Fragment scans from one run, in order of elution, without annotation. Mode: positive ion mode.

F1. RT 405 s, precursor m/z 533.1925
[(105.0318, 898),(106.0351, 78),(149.0569, 60),(163.0727, 1000),(164.0760, 116),(178.9988, 45),(197.0091, 87),(209.0609, 41),(215.0191, 137),(240.0868, 36),(295.0800, 41),(301.1046, 274),(302.1066, 29),(313.0911, 33),(319.0436, 25),(341.0638, 32),(359.0748, 44),(362.1221, 805),(363.1255, 110),(381.0945, 127),(382.0999, 32),(399.1048, 461),(400.1080, 117),(503.1297, 838),(504.1332, 263),(505.1349, 48),(521.1399, 310),(522.1422, 104)]

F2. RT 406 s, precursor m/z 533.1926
[(105.0318, 900),(106.0351, 71),(149.0571, 72),(163.0726, 1000),(164.0763, 111),(178.9991, 43),(197.0091, 90),(209.0617, 29),(215.0191, 134),(240.0870, 44),(295.0799, 34),(301.1048, 275),(302.1079, 29),(313.0900, 32),(319.0434, 33),(341.0648, 34),(359.0739, 40),(362.1220, 676),(363.1248, 89),(381.0952, 124),(382.0985, 30),(399.1050, 509),(400.1085, 126),(503.1298, 747),(504.1334, 237),(505.1350, 39),(521.1399, 280),(522.1431, 88)]

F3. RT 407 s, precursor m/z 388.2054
[(105.0323, 388),(106.0466, 108),(163.0729, 1000),(243.1586, 46)]

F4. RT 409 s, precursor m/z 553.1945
[(89.0571, 7),(105.0317, 37),(106.0489, 30),(107.0852, 9),(114.0908, 7),(133.0865, 10),(149.0579, 61),(150.0593, 10),(151.1077, 7),(163.0728, 65),(164.0779, 14),(189.1092, 7),(227.1245, 9),(233.0717, 11),(245.1361, 9),(290.2118, 8),(293.2061, 14),(333.0895, 232),(334.0897, 34),(335.1025, 7),(339.2847, 28),(340.2873, 10),(388.3035, 11),(429.3111, 7),(431.1603, 151),(432.1641, 40),(504.1413, 7),(553.1950, 1000)]

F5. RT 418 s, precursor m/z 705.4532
[(85.1034, 92),(87.0461, 121),(89.0616, 552),(102.0697, 148),(121.0668, 354),(124.0828, 209),(133.0883, 1000),(144.0800, 216),(146.0960, 107),(147.0824, 163),(155.1022, 139),(165.0939, 206),(166.0939, 168),(177.1158, 499),(188.1068, 97),(221.1421, 119),(247.2098, 577),(248.2137, 114),(291.2373, 451),(292.2396, 106),(365.1422, 190),(407.2097, 181),(451.2377, 195),(495.2654, 113),(702.4260, 763),(702.9286, 549),(703.4307, 295),(703.9318, 123)]

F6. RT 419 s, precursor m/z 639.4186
[(80.0568, 71),(85.1034, 85),(87.0470, 72),(89.0622, 415),(102.0703, 150),(121.0673, 346),(124.0836, 147),(133.0891, 763),(144.0801, 156),(146.0971, 82),(147.0841, 148),(155.1030, 94),(165.0951, 175),(166.0948, 116),(177.1167, 347),(221.1447, 69),(247.2115, 468),(248.2143, 83),(291.2384, 270),(292.2419, 69),(363.1864, 64),(407.2141, 127),(451.2411, 161),(495.2689, 114),(636.3892, 1000),(636.8913, 648),(637.3932, 315),(637.8950, 93)]

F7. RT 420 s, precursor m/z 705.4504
[(85.1034, 107),(87.0465, 105),(89.0620, 513),(102.0696, 137),(121.0677, 306),(124.0839, 146),(133.0890, 1000),(144.0805, 241),(147.0839, 159),(155.1030, 103),(165.0945, 202),(166.0948, 228),(177.1162, 511),(188.1082, 111),(210.1234, 94),(221.1436, 135),(247.2112, 598),(248.2144, 131),(291.2383, 466),(292.2420, 107),(365.1450, 214),(407.2129, 196),(451.2392, 272),(495.2700, 189),(702.4296, 940),(702.9324, 769),(703.4343, 345),(703.9337, 122)]

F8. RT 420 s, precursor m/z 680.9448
[(85.1041, 94),(87.0465, 117),(89.0620, 567),(102.0704, 117),(121.0674, 329),(124.0835, 171),(133.0890, 1000),(144.0806, 281),(146.0979, 97),(147.0835, 182),(149.0992, 113),(155.1032, 95),(165.0944, 202),(166.0941, 240),(177.1164, 514),(188.1076, 114),(210.1225, 75),(221.1436, 134),(247.2117, 696),(248.2148, 104),(291.2389, 455),(292.2406, 83),(337.1122, 159),(363.1877, 86),(365.1439, 335),(407.2139, 174),(451.2397, 255),(495.2672, 146)]

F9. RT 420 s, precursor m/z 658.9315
[(80.0562, 67),(85.1034, 112),(87.0462, 119),(89.0622, 566),(102.0704, 88),(121.0677, 351),(124.0836, 152),(131.0736, 82),(133.0890, 1000),(134.0922, 62),(144.0805, 276),(147.0843, 174),(149.0983, 81),(155.1030, 108),(165.0948, 219),(166.0947, 199),(177.1163, 505),(188.1077, 137),(210.1228, 63),(221.1445, 111),(247.2114, 606),(248.2148, 100),(291.2386, 454),(292.2414, 82),(363.1870, 83),(407.2131, 190),(451.2400, 216),(495.2693, 137)]

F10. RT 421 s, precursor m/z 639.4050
[(85.1035, 14),(87.0463, 13),(89.0620, 73),(102.0701, 20),(121.0672, 51),(124.0835, 24),(133.0888, 117),(144.0806, 28),(147.0839, 23),(149.0994, 12),(165.0947, 26),(166.0947, 23),(177.1162, 51),(188.1069, 15),(221.1423, 16),(247.2109, 74),(248.2134, 16),(291.2383, 40),(292.2433, 11),(363.1845, 12),(407.2130, 23),(451.2403, 30),(495.2672, 19),(636.3882, 166),(636.8904, 111),(637.3925, 53),(637.8917, 15),(639.3971, 1000)]

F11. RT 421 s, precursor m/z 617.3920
[(87.0467, 13),(89.0619, 63),(102.0697, 16),(121.0673, 45),(124.0834, 16),(133.0887, 107),(144.0811, 27),(147.0836, 21),(149.0987, 15),(165.0944, 22),(166.0946, 21),(177.1161, 49),(221.1435, 15),(247.2111, 78),(248.2142, 15),(291.2381, 38),(407.2117, 25),(451.2404, 28),(476.0030, 13),(478.0001, 23),(495.2669, 19),(540.0165, 63),(558.0277, 21),(614.3748, 179),(614.8763, 114),(615.3788, 56),(615.8793, 18),(617.3841, 1000)]

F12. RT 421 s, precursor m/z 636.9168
[(85.1031, 109),(87.0465, 118),(89.0617, 563),(102.0699, 126),(121.0667, 389),(124.0832, 148),(133.0888, 1000),(135.0827, 97),(144.0804, 304),(146.0964, 113),(147.0838, 190),(149.0993, 173),(155.1031, 85),(165.0938, 207),(166.0937, 243),(177.1158, 501),(188.1069, 112),(221.1438, 150),(247.2115, 689),(248.2140, 112),(291.2379, 414),(292.2422, 94),(337.1113, 149),(407.2131, 213),(451.2412, 239),(495.2677, 189),(539.2922, 87),(633.4293, 93)]

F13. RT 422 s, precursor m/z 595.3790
[(85.1031, 15),(87.0455, 10),(89.0621, 58),(102.0701, 15),(121.0678, 61),(122.0709, 9),(124.0835, 18),(133.0888, 98),(135.0831, 11),(144.0806, 26),(147.0835, 28),(149.0988, 12),(165.0950, 25),(166.0943, 20),(177.1159, 46),(221.1427, 13),(247.2105, 65),(248.2148, 13),(291.2382, 31),(407.2133, 25),(451.2394, 26),(495.2658, 20),(570.3454, 9),(592.3618, 169),(592.8625, 111),(593.3635, 62),(593.8647, 20),(595.3705, 1000)]

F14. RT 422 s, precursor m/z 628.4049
[(87.0464, 96),(89.0622, 655),(121.0677, 329),(131.0734, 102),(133.0887, 1000),(134.0919, 90),(144.0800, 173),(147.0836, 156),(149.0986, 143),(165.0943, 150),(166.0949, 141),(177.1160, 378),(221.1439, 122),(241.2199, 142),(247.2113, 622),(248.2164, 94),(291.2389, 391),(337.1119, 222),(353.2057, 227),(363.1862, 130),(371.2175, 241),(407.2104, 313),(451.2409, 362),(495.2666, 220),(595.3727, 109),(603.3528, 263),(603.8594, 140),(625.3731, 213)]

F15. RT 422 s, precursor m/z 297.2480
[(67.0571, 85),(79.0562, 76),(81.0719, 294),(83.0511, 34),(83.0877, 44),(91.0566, 54),(93.0720, 95),(95.0877, 382),(97.0668, 32),(105.0723, 42),(107.0875, 118),(109.1034, 233),(113.0619, 43),(119.0876, 53),(121.1034, 81),(123.1208, 56),(127.1148, 86),(133.1045, 48),(135.1193, 139),(147.1200, 42),(149.1345, 69),(153.1303, 62),(155.1458, 229),(169.1258, 1000),(170.1293, 104),(181.1628, 38),(251.2426, 38),(279.2386, 76)]

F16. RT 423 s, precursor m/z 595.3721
[(85.1027, 12),(89.0618, 52),(102.0697, 13),(121.0670, 46),(124.0816, 14),(133.0882, 93),(144.0797, 36),(147.0835, 21),(149.0995, 13),(165.0944, 17),(166.0950, 21),(177.1156, 40),(188.1082, 10),(221.1434, 13),(247.2108, 55),(279.2383, 19),(291.2374, 34),(292.2391, 9),(297.2484, 15),(363.1855, 11),(407.2123, 25),(451.2377, 31),(495.2654, 21),(592.3610, 170),(592.8619, 103),(593.3674, 55),(593.8607, 12),(595.3694, 1000)]

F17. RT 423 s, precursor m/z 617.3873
[(89.0619, 61),(121.0667, 48),(124.0838, 20),(133.0883, 98),(144.0795, 33),(147.0842, 22),(149.0984, 21),(165.0944, 22),(166.0940, 18),(177.1156, 51),(247.2104, 62),(291.2379, 35),(319.2308, 290),(320.2351, 57),(393.9785, 31),(407.2130, 26),(415.9800, 25),(451.2382, 26),(455.9937, 25),(476.0015, 37),(477.9980, 54),(495.2657, 22),(540.0158, 165),(558.0288, 51),(614.3734, 147),(614.8753, 89),(615.3754, 50),(617.3821, 1000)]

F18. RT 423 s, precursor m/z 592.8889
[(87.0458, 159),(89.0619, 661),(102.0701, 157),(121.0668, 447),(124.0829, 182),(133.0886, 1000),(135.0826, 110),(144.0807, 244),(147.0833, 149),(149.0990, 211),(165.0943, 258),(166.0936, 242),(177.1159, 500),(188.1075, 117),(221.1425, 124),(247.2104, 654),(248.2133, 135),(279.2371, 164),(291.2367, 362),(292.2404, 105),(297.2469, 130),(363.1836, 111),(407.2117, 225),(451.2390, 256),(495.2660, 158),(539.2905, 85),(589.4046, 195),(590.4056, 163)]

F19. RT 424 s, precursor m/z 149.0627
[(77.0422, 206),(95.0520, 326),(105.0366, 1000),(106.0399, 64),(149.0621, 117)]

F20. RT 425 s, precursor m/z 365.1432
[(89.0570, 39),(105.0360, 102),(149.0620, 63),(163.0783, 35),(243.1013, 92),(365.1428, 1000)]

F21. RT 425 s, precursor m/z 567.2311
[(71.0883, 10),(89.0623, 47),(121.0675, 31),(133.0881, 77),(144.0796, 26),(147.0820, 19),(149.0986, 17),(163.1172, 12),(165.0930, 17),(166.0934, 11),(177.1160, 41),(233.0826, 28),(241.2208, 12),(247.2105, 27),(261.2280, 10),(291.2376, 13),(347.1172, 239),(348.1196, 45),(407.2104, 17),(445.1923, 136),(446.1968, 40),(447.1958, 11),(451.2388, 28),(495.2640, 14),(563.8754, 20),(564.3751, 30),(565.3469, 23),(567.2315, 1000)]

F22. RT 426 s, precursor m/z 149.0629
[(77.0421, 147),(78.0449, 41),(95.0516, 350),(105.0367, 1000),(106.0406, 45),(149.0623, 130)]

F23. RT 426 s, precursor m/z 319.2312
[(89.0627, 49),(95.0866, 56),(105.0359, 167),(106.0418, 77),(149.0616, 156),(150.0654, 122),(151.0699, 108),(183.1428, 70),(317.2010, 77),(319.2315, 1000)]

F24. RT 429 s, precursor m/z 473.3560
[(87.0476, 7),(89.0614, 24),(109.1040, 5),(121.0673, 6),(133.0896, 29),(144.0817, 7),(149.1365, 7),(177.1168, 12),(187.1155, 6),(221.0493, 10),(233.0811, 9),(239.0628, 6),(243.1852, 6),(251.0847, 8),(277.1019, 12),(289.1863, 6),(318.2133, 6),(340.2892, 15),(371.2202, 8),(381.3256, 28),(382.3308, 11),(409.3268, 8),(427.3349, 51),(428.3356, 11),(471.3164, 11),(473.3578, 1000)]

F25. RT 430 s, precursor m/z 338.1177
[(105.0354, 485),(109.1069, 182),(207.0542, 192),(233.0735, 178),(251.0818, 201),(277.1068, 226),(296.2679, 251),(303.1238, 203),(336.2608, 174),(338.1182, 1000)]

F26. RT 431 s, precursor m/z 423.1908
[(89.0615, 16),(95.0879, 9),(105.0368, 40),(109.1052, 8),(119.0912, 8),(133.1018, 8),(142.0631, 10),(153.0091, 11),(163.0571, 17),(163.0798, 27),(171.1277, 9),(180.9949, 19),(201.1349, 9),(207.0565, 8),(233.0800, 9),(243.1024, 10),(301.1498, 322),(302.1536, 55),(324.3349, 20),(339.2291, 12),(353.2066, 27),(355.2228, 11),(371.2201, 54),(372.2265, 13),(420.2937, 228),(421.2350, 11),(421.2963, 61),(423.1914, 1000)]

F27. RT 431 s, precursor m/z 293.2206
[(79.0569, 96),(81.0348, 45),(81.0724, 89),(83.0882, 69),(91.0579, 83),(93.0741, 170),(95.0519, 417),(95.0887, 135),(97.1042, 41),(107.0889, 171),(109.0678, 50),(109.1043, 62),(121.1059, 136),(131.0905, 41),(133.1061, 49),(135.0853, 44),(135.1209, 117),(139.1166, 45),(145.1055, 64),(149.1019, 57),(149.1392, 44),(151.1171, 1000),(152.1183, 60),(159.1227, 42),(163.1168, 82),(167.1487, 54),(223.1371, 55),(293.2183, 58)]

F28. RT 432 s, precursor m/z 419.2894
[(85.1042, 6),(105.0374, 88),(112.0534, 6),(133.0898, 8),(142.0655, 15),(149.1407, 5),(151.0069, 5),(155.0768, 6),(163.0307, 5),(163.0808, 145),(164.0825, 18),(277.1080, 6),(293.1463, 33),(294.1518, 7),(301.1513, 56),(333.1770, 7),(335.1981, 8),(353.1609, 5),(353.2101, 22),(371.2216, 38),(417.2758, 6),(419.2896, 1000)]

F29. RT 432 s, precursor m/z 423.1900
[(85.1063, 14),(89.0634, 19),(95.0900, 15),(105.0360, 28),(121.1037, 12),(133.0871, 15),(152.9988, 21),(162.9847, 22),(163.0562, 15),(163.0797, 35),(180.9952, 60),(195.1304, 14),(239.1589, 15),(251.0874, 15),(274.1873, 26),(291.2011, 17),(301.1499, 404),(302.1535, 84),(303.1604, 12),(324.3375, 26),(353.2115, 46),(371.2214, 93),(372.2253, 29),(420.2192, 13),(420.2906, 317),(421.2957, 75),(423.1906, 1000)]

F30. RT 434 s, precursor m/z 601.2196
[(85.1038, 5),(89.0624, 25),(105.0350, 7),(133.0894, 29),(149.0637, 13),(163.0785, 10),(171.0451, 5),(177.1172, 13),(233.0842, 175),(234.0871, 21),(261.1166, 13),(261.2271, 7),(365.1443, 11),(381.1041, 209),(382.1088, 44),(383.1107, 9),(409.1383, 8),(421.1378, 13),(479.1799, 149),(480.1840, 34),(599.3695, 17),(601.2198, 1000)]

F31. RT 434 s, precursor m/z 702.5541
[(71.0882, 56),(85.1038, 121),(87.0461, 65),(89.0623, 500),(99.1192, 45),(111.1189, 43),(113.1354, 93),(117.0930, 69),(127.1507, 54),(131.0749, 61),(133.0891, 1000),(134.0938, 58),(177.1169, 523),(178.1204, 43),(183.2157, 52),(184.0785, 82),(221.1444, 149),(227.2439, 53),(261.2295, 54),(265.1731, 89),(271.2718, 62),(309.1973, 50),(315.2972, 95),(365.1436, 84),(503.3179, 87),(685.5255, 282),(686.5303, 105),(702.5541, 465)]

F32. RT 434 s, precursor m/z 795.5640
[(133.0889, 12),(792.6158, 6),(793.5488, 11),(795.5647, 1000)]

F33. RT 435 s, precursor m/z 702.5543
[(85.1041, 138),(87.0466, 42),(89.0618, 490),(99.1197, 58),(113.1350, 81),(117.0933, 64),(127.1516, 74),(131.0741, 45),(133.0891, 1000),(134.0932, 77),(135.1031, 35),(161.1210, 41),(175.0998, 45),(177.1167, 565),(178.1204, 57),(183.2159, 44),(184.0787, 79),(221.1441, 145),(227.2426, 36),(265.1707, 63),(271.2680, 62),(309.1981, 34),(315.2985, 85),(365.1452, 75),(503.3165, 77),(685.5275, 252),(686.5275, 102),(702.5535, 451)]

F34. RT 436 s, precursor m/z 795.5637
[(133.0891, 9),(792.6194, 5),(793.5447, 7),(795.5643, 1000)]

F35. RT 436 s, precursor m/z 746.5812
[(85.1037, 124),(89.0623, 410),(99.1194, 46),(111.1177, 41),(113.1355, 81),(117.0939, 91),(127.1516, 89),(131.0737, 55),(133.0892, 1000),(134.0919, 74),(161.1224, 46),(175.1008, 55),(177.1167, 528),(178.1209, 57),(183.2145, 78),(221.1450, 147),(222.1476, 30),(227.2428, 73),(265.1708, 63),(271.2698, 82),(283.1819, 35),(309.1980, 35),(315.2994, 75),(547.3463, 64),(729.5508, 242),(730.5583, 125),(731.5598, 31),(746.5813, 595)]

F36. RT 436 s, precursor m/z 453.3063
[(85.1035, 30),(89.0612, 182),(133.0894, 169),(144.0794, 29),(149.0628, 23),(151.0803, 23),(163.0328, 24),(177.1163, 80),(195.0703, 33),(207.0604, 52),(223.0668, 28),(233.0824, 31),(241.2216, 49),(251.0619, 56),(251.0856, 58),(277.1009, 54),(296.2007, 31),(296.6971, 24),(321.1324, 25),(333.2002, 26),(415.2815, 26),(428.2830, 65),(428.7833, 43),(429.2927, 27),(450.2973, 633),(450.7984, 423),(451.2985, 198),(453.3052, 1000)]

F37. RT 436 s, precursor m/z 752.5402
[(749.5270, 16),(752.5403, 1000)]

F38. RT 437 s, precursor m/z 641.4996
[(71.0878, 103),(85.1037, 178),(87.0468, 60),(89.0622, 677),(97.1036, 38),(99.1195, 61),(111.1201, 48),(113.1359, 70),(117.0929, 47),(127.1509, 69),(131.0726, 38),(133.0601, 31),(133.0897, 1000),(134.0911, 78),(144.0824, 40),(175.1006, 40),(177.1164, 494),(178.1199, 49),(183.2161, 52),(221.1442, 89),(261.2282, 66),(305.2512, 43),(315.2962, 40),(406.2751, 32),(443.3647, 34),(459.2915, 60),(638.4314, 55),(639.4228, 228)]

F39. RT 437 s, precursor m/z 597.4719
[(71.0883, 92),(85.1031, 170),(89.0624, 626),(90.0657, 60),(105.0378, 34),(111.1195, 45),(113.1347, 60),(117.0931, 42),(127.1518, 52),(131.0752, 32),(133.0894, 1000),(134.0930, 63),(144.0798, 38),(149.0638, 105),(163.0807, 68),(177.1167, 382),(178.1223, 54),(221.1426, 100),(233.0844, 147),(315.2968, 37),(340.2321, 39),(381.1034, 134),(407.2191, 36),(415.2650, 48),(479.1761, 57),(553.4481, 48),(595.3976, 305),(597.4748, 38)]

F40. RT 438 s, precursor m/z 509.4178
[(69.0733, 54),(71.0884, 135),(81.0729, 44),(85.1041, 266),(89.0622, 650),(97.1034, 48),(99.1201, 91),(107.0728, 42),(111.1188, 49),(113.1365, 54),(127.1511, 59),(133.0891, 938),(134.0925, 64),(139.1131, 44),(144.0821, 50),(151.1031, 57),(177.1160, 304),(195.1262, 44),(221.1481, 55),(239.1521, 49),(274.1895, 43),(283.1846, 59),(327.2108, 74),(333.1976, 60),(340.2331, 100),(460.3172, 41),(465.3948, 64),(507.3414, 1000)]

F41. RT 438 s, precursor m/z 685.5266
[(71.0887, 29),(85.1039, 154),(87.0452, 40),(89.0623, 528),(99.1192, 62),(111.1182, 29),(113.1364, 73),(117.0939, 73),(127.1506, 53),(131.0750, 40),(133.0895, 1000),(134.0934, 99),(161.1225, 35),(175.1013, 57),(177.1166, 452),(178.1198, 42),(183.2154, 44),(184.0775, 30),(221.1441, 125),(227.2426, 56),(271.2708, 52),(315.2977, 45),(355.2924, 57),(503.3193, 47),(619.4529, 42),(682.4590, 56),(683.4515, 102),(685.5298, 50)]

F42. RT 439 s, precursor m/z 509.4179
[(71.0883, 118),(83.0883, 59),(85.1032, 259),(87.0456, 71),(89.0623, 1000),(97.1036, 37),(99.1192, 49),(111.1193, 47),(113.1351, 51),(117.0944, 51),(133.0894, 924),(134.0932, 88),(177.1160, 335),(195.1270, 35),(221.1440, 52),(239.1547, 76),(277.1034, 43),(283.1821, 96),(289.1676, 64),(296.2097, 41),(318.2175, 33),(327.2106, 75),(333.1985, 91),(340.2288, 97),(362.2418, 42),(377.2259, 36),(419.2420, 51),(507.3427, 499)]

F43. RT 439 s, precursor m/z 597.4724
[(71.0891, 69),(85.1034, 123),(87.0462, 35),(89.0619, 625),(97.1026, 37),(99.1194, 33),(111.1178, 31),(113.1349, 52),(117.0940, 74),(127.1506, 55),(133.0892, 1000),(134.0934, 56),(177.1171, 371),(178.1189, 30),(183.2173, 33),(221.1432, 76),(227.2423, 34),(283.1800, 32),(315.3012, 47),(318.2160, 36),(327.2131, 30),(362.2397, 49),(371.2396, 29),(415.2655, 83),(571.8517, 27),(583.4559, 42),(595.3954, 120),(597.4771, 33)]

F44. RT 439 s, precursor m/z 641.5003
[(71.0883, 89),(85.1035, 109),(87.0474, 55),(89.0622, 644),(99.1195, 53),(111.1209, 37),(113.1354, 63),(117.0940, 80),(127.1499, 51),(131.0742, 36),(133.0894, 1000),(134.0926, 53),(175.1000, 42),(177.1167, 519),(178.1218, 40),(183.2161, 44),(221.1442, 102),(227.2422, 39),(257.2528, 29),(271.2684, 40),(315.2993, 34),(371.2369, 29),(406.2698, 28),(459.2911, 60),(607.3686, 26),(638.4323, 42),(639.4271, 65),(641.4957, 33)]

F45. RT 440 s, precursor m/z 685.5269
[(71.0876, 69),(85.1040, 159),(87.0461, 89),(89.0624, 575),(90.0650, 41),(99.1198, 44),(111.1208, 49),(113.1353, 69),(117.0939, 95),(127.1508, 80),(131.0745, 60),(133.0891, 1000),(134.0937, 79),(175.1026, 39),(177.1163, 457),(183.2152, 78),(221.1445, 116),(271.2679, 51),(315.2997, 38),(355.2913, 65),(362.2397, 44),(384.2597, 39),(503.3169, 43),(619.4564, 39),(651.3986, 40),(682.4613, 50),(683.4455, 57),(685.5283, 38)]

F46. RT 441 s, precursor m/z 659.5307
[(71.0882, 37),(85.1041, 127),(87.0470, 32),(89.0624, 482),(99.1198, 58),(111.1205, 47),(113.1360, 73),(117.0935, 80),(127.1515, 78),(131.0735, 34),(133.0892, 1000),(134.0929, 64),(141.1685, 33),(175.1022, 37),(177.1167, 626),(178.1205, 43),(183.2161, 121),(221.1441, 142),(227.2439, 68),(265.1716, 46),(271.2706, 85),(315.2967, 97),(415.2644, 35),(459.2920, 120),(460.2945, 33),(641.4999, 284),(642.5052, 106),(659.5314, 142)]

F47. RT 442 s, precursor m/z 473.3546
[(89.0616, 18),(133.0891, 21),(177.1171, 11),(277.0998, 9),(318.2164, 6),(333.1974, 5),(450.2939, 7),(473.3572, 1000)]

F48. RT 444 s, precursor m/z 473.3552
[(89.0623, 20),(117.0948, 8),(133.0890, 24),(177.1175, 13),(233.0759, 7),(251.0864, 9),(277.1022, 7),(318.2139, 6),(318.7161, 6),(321.1326, 7),(450.2974, 5),(471.3440, 6),(473.3575, 1000)]

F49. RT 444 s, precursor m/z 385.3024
[(89.0610, 12),(161.0708, 6),(163.0330, 11),(181.0421, 13),(183.0808, 9),(189.0503, 11),(205.0978, 10),(207.0609, 32),(225.0726, 10),(230.1583, 9),(233.0759, 23),(251.0869, 38),(252.0909, 7),(277.1031, 33),(293.1490, 7),(301.2124, 6),(321.1289, 17),(340.2263, 6),(362.2411, 24),(362.7432, 10),(365.1598, 9),(385.3026, 1000)]

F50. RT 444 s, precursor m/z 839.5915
[(89.0627, 5),(133.0890, 16),(177.1160, 8),(835.6387, 7),(836.6441, 8),(839.5925, 1000)]

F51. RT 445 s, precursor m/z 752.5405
[(751.5372, 1000),(752.5408, 388)]

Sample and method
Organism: Homo sapiens
Instrument: maXis
Preparation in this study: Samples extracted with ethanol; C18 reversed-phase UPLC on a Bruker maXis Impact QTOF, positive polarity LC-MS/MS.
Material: oral cavity swab
Method: C18 RP-UPLC maXis Impact positive mode
Clinical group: healthy late preterm infant
Accession: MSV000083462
